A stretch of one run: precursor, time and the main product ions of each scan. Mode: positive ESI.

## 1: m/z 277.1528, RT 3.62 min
80.948,58%
81.071,3%
84.961,5%
90.978,6%
99.082,6%
107.968,3%
111.843,3%
141.093,20%
149.024,10%
169.985,3%
201.114,5%
212.950,4%
213.926,15%
219.061,4%
230.961,6%
235.172,4%
236.922,3%
250.141,83%
251.147,11%
277.153,100%

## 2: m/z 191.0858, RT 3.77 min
100.025,15%
105.071,24%
105.963,44%
107.960,34%
110.010,5%
116.966,39%
128.021,81%
130.119,3%
133.065,88%
139.982,58%
140.032,17%
140.984,8%
149.954,10%
165.064,92%
166.985,4%
167.977,80%
168.026,7%
168.981,5%
191.089,100%

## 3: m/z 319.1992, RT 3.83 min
80.949,8%
84.961,6%
90.978,5%
257.108,14%
275.119,8%
319.199,100%

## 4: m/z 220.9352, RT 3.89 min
84.960,2%
90.977,100%
91.054,13%
93.946,2%
107.050,2%
119.049,45%
133.066,3%
135.044,13%
138.056,2%
139.964,3%
157.976,3%
158.015,2%
161.061,2%
163.039,27%
163.078,14%
174.986,4%
178.123,39%
198.004,3%
198.981,2%
200.000,2%
204.213,2%

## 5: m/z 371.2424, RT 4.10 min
80.949,2%
84.082,3%
90.977,9%
124.087,23%
125.092,3%
127.990,3%
127.999,2%
163.801,2%
258.174,2%
308.962,3%
309.067,3%
327.076,3%
329.198,6%
371.241,100%

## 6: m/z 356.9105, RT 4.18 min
90.977,100%
124.088,5%
186.944,5%
220.935,100%
228.857,5%
288.926,32%

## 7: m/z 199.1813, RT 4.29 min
75.101,3%
80.949,4%
83.086,6%
88.968,22%
90.948,4%
100.076,42%
106.980,4%
106.993,9%
107.952,13%
114.056,9%
114.973,11%
115.981,9%
117.961,4%
125.003,18%
125.963,11%
128.951,100%
131.976,24%
135.945,29%
146.961,76%
149.987,12%
153.956,29%
155.976,4%
158.156,9%
158.964,31%
159.972,4%
176.974,11%
177.958,4%
199.181,51%

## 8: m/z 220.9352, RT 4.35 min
90.977,100%
91.055,10%
91.981,2%
111.969,2%
119.049,31%
119.087,2%
129.981,2%
135.046,9%
139.965,4%
145.066,2%
149.024,25%
157.975,4%
161.061,2%
163.041,26%
163.078,11%
177.057,3%
178.123,38%
180.067,3%
198.004,2%
203.237,2%

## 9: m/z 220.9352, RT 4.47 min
84.961,2%
90.977,100%
91.054,12%
98.985,2%
107.050,2%
107.896,2%
111.969,2%
117.109,2%
118.042,2%
119.049,36%
125.879,1%
133.066,2%
135.046,8%
138.058,2%
139.964,3%
149.062,2%
163.039,26%
163.078,10%
178.123,30%

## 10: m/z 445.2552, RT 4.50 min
79.055,1%
82.048,1%
90.977,1%
91.055,2%
105.070,44%
119.087,3%
129.870,1%
133.013,1%
133.065,22%
143.087,2%
159.106,1%
160.113,1%
161.134,2%
171.119,2%
188.143,100%
189.147,17%
196.972,2%
206.155,2%
232.932,1%
368.214,9%

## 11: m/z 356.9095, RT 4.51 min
79.869,3%
80.949,4%
90.977,100%
124.088,4%
134.051,3%
220.935,90%
227.266,3%
288.922,33%
309.189,3%

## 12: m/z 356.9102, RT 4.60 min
80.949,6%
90.977,100%
124.088,4%
220.935,82%
288.922,29%
323.902,4%
342.392,4%

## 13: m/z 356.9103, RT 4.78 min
90.977,100%
114.938,3%
124.088,7%
169.086,3%
220.935,63%
275.706,3%
288.927,23%

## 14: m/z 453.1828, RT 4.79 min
150.362,3%
186.121,5%
413.267,27%
453.188,100%

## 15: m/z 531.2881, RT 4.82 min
75.101,3%
83.050,4%
89.006,5%
105.071,3%
115.022,12%
118.086,100%
119.087,17%
128.954,3%
131.087,12%
143.016,23%
214.160,25%
232.171,6%
252.889,2%
282.058,3%
329.219,3%
444.976,3%

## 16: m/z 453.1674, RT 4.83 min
413.271,1%
453.167,100%

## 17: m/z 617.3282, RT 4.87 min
84.081,3%
91.050,3%
91.055,3%
108.001,2%
110.915,2%
117.071,4%
129.071,4%
143.087,9%
155.087,3%
157.101,31%
158.111,13%
159.114,2%
170.098,4%
240.175,100%
241.182,22%
300.201,11%
361.193,2%
426.189,2%

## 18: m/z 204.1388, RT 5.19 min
88.022,2%
113.964,64%
116.054,9%
119.087,3%
122.072,2%
124.088,2%
131.976,26%
139.983,2%
147.083,8%
148.088,4%
150.032,2%
154.992,7%
162.910,10%
164.084,2%
189.117,3%
204.138,100%

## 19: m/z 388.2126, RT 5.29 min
89.060,6%
90.978,3%
105.035,16%
163.075,51%
184.889,100%
185.891,11%
199.099,5%
252.877,48%
256.264,41%
317.143,3%

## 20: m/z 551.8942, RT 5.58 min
81.032,27%
87.101,9%
89.061,64%
117.092,66%
126.890,12%
133.087,17%
184.891,17%
220.968,13%
253.268,55%
254.247,100%
255.234,20%
271.277,55%
281.297,35%
282.279,93%
299.309,18%
313.188,71%
331.215,19%
331.909,14%
509.514,63%

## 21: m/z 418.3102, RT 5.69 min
81.071,3%
123.080,12%
125.097,3%
127.077,7%
137.052,2%
137.062,9%
141.093,8%
151.075,18%
152.080,2%
155.070,15%
169.052,7%
169.086,40%
170.091,2%
171.138,21%
173.083,7%
183.066,26%
187.099,8%
195.068,2%
197.081,100%
198.088,9%
215.073,4%
215.095,13%
225.151,2%
257.142,7%
271.154,17%
272.160,3%
306.167,16%
327.216,12%

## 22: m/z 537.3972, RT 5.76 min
95.086,1%
139.077,3%
206.120,1%
207.105,3%
213.079,7%
234.116,3%
237.091,1%
262.110,2%
280.122,4%
281.295,38%
282.234,4%
282.249,4%
282.278,100%
283.266,25%
283.293,16%
284.271,5%
298.133,4%
299.305,26%
300.313,5%
425.220,2%
447.355,1%
477.322,1%
537.405,83%

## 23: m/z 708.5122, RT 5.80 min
80.055,6%
89.060,4%
102.068,10%
117.091,10%
124.081,9%
133.086,4%
134.982,8%
146.094,6%
168.107,6%
175.133,5%
327.079,8%
383.141,22%
384.144,7%
439.203,44%
440.206,15%
495.266,100%
496.269,42%
497.273,8%
551.328,49%
552.332,27%
553.336,5%
597.485,7%
607.391,44%
608.395,29%
609.399,6%
663.454,31%
664.456,21%
665.462,5%

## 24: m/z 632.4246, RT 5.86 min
91.058,6%
93.055,2%
99.045,2%
107.086,5%
119.086,2%
161.135,2%
165.094,10%
175.077,2%
193.086,13%
205.127,6%
211.097,100%
212.103,14%
229.110,3%
248.129,11%
266.138,18%
267.146,2%
271.118,12%
287.010,2%
293.172,23%
294.178,2%
301.063,3%
357.074,2%
358.071,2%
359.072,3%
447.353,2%
460.274,2%
477.329,2%
500.575,2%

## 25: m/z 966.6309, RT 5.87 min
161.098,1%
163.041,3%
163.114,2%
188.086,2%
203.107,13%
204.113,2%
219.102,5%
219.175,5%
259.169,100%
260.173,17%
261.178,2%
447.354,2%

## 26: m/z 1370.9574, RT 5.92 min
327.077,4%
383.141,15%
384.151,3%
439.203,45%
440.207,12%
441.217,3%
495.163,3%
495.196,4%
495.266,100%
496.269,32%
497.275,4%
551.248,2%
551.329,63%
552.332,23%
553.346,4%
607.391,57%
608.395,24%
609.396,4%
663.454,78%
664.457,38%
665.458,8%
708.516,8%
709.529,3%

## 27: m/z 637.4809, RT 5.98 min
139.125,20%
205.137,15%
205.172,12%
223.144,84%
224.130,5%
224.150,6%
241.157,7%
251.139,29%
252.125,6%
269.149,100%
270.156,19%
289.195,14%
311.165,18%
312.166,5%
317.190,12%
335.197,34%
335.275,17%
336.204,7%
353.207,63%
354.213,8%
363.272,15%
381.275,48%
382.285,19%
423.293,16%
465.333,76%
466.335,24%
577.459,60%
578.460,30%

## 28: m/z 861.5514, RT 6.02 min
83.049,20%
102.068,5%
107.049,53%
117.092,10%
133.087,5%
149.060,27%
159.082,5%
163.112,80%
164.117,7%
201.093,4%
205.124,10%
219.178,14%
267.126,5%
309.137,5%
323.153,4%
415.176,100%
416.180,30%
471.238,65%
472.251,16%
527.301,56%
528.302,20%
563.229,27%
564.242,10%
581.246,4%
619.303,13%
675.366,14%
731.431,12%
732.430,4%

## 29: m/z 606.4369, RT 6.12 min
149.098,14%
172.114,5%
189.127,27%
190.125,11%
216.141,9%
217.123,42%
218.129,10%
230.157,5%
233.131,9%
234.151,8%
235.133,30%
258.148,88%
259.156,14%
276.131,6%
276.159,100%
277.162,18%
304.157,8%
308.153,8%
322.164,44%
323.174,14%
335.273,9%
336.180,35%
337.187,8%
364.175,17%
434.290,71%
435.293,21%
494.320,9%
606.436,46%

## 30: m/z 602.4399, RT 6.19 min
135.082,2%
137.061,2%
153.093,3%
163.078,1%
165.093,2%
177.093,2%
179.109,1%
181.089,3%
195.068,1%
205.088,2%
209.084,4%
223.097,4%
224.102,1%
227.092,15%
228.096,2%
241.110,1%
251.094,1%
255.090,1%
269.101,6%
270.110,1%
279.162,1%
325.168,1%
360.183,1%
378.188,6%
490.314,19%
491.317,5%
492.333,1%
602.439,100%

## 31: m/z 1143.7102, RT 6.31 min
106.982,6%
163.815,6%
175.791,7%
219.175,100%
220.181,10%
318.703,6%
854.078,7%
964.241,7%
1143.714,63%

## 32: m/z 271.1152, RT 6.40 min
90.978,4%
124.088,4%
128.096,3%
135.004,5%
162.998,20%
184.891,5%
213.116,3%
225.111,3%
228.181,3%
254.247,19%
271.115,100%

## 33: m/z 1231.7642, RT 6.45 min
133.088,5%
203.109,4%
203.146,5%
219.174,100%
220.179,12%
259.172,18%
260.177,14%
301.181,21%
369.211,22%
369.695,4%
413.233,9%
427.250,8%
455.704,4%
631.411,14%
632.407,4%
656.277,4%
660.621,4%
703.427,8%
704.439,7%
734.452,6%
774.889,4%
937.574,5%
1157.718,15%
1158.703,13%
1198.791,23%
1199.792,21%
1200.776,6%
1231.771,6%

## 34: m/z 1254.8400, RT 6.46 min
78.974,4%
85.036,3%
163.041,17%
163.114,4%
203.109,17%
219.105,22%
219.178,21%
221.141,4%
259.169,100%
260.177,23%
270.827,4%
287.844,4%
707.324,4%
773.653,5%
1081.641,4%
1120.411,4%
1185.824,4%

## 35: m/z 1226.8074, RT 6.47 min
161.098,2%
163.114,2%
188.083,2%
203.107,15%
204.113,1%
217.159,3%
219.102,2%
219.175,8%
259.169,100%
260.172,15%

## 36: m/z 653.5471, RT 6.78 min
80.055,2%
102.068,3%
107.049,8%
117.092,1%
121.066,3%
129.988,2%
150.091,7%
162.129,1%
163.112,17%
165.128,9%
168.105,6%
190.123,26%
191.109,1%
191.129,3%
192.138,41%
193.142,7%
218.118,12%
236.128,18%
237.135,3%
238.147,3%
254.141,1%
264.096,4%
264.123,100%
265.126,16%
282.104,4%
282.133,75%
283.136,14%
447.346,5%

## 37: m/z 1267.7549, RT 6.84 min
114.987,2%
124.082,1%
135.891,2%
203.144,5%
219.174,100%
220.178,12%
323.164,3%
1133.869,2%
1199.776,48%
1200.777,52%
1201.794,10%

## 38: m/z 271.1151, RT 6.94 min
90.978,10%
121.028,3%
135.005,14%
158.123,2%
162.998,27%
176.049,2%
184.892,14%
225.113,9%
254.248,27%
271.115,100%

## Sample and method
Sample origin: Zea mays with Bacillus subtilis
Acquired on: Q-Exactive
Preparation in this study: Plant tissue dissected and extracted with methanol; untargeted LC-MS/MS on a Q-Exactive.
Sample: extract: methanol; material: corn plant tissue; treatment: Bacillus subtilis inoculation
Data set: Corn-Bacillus Interaction V
MassIVE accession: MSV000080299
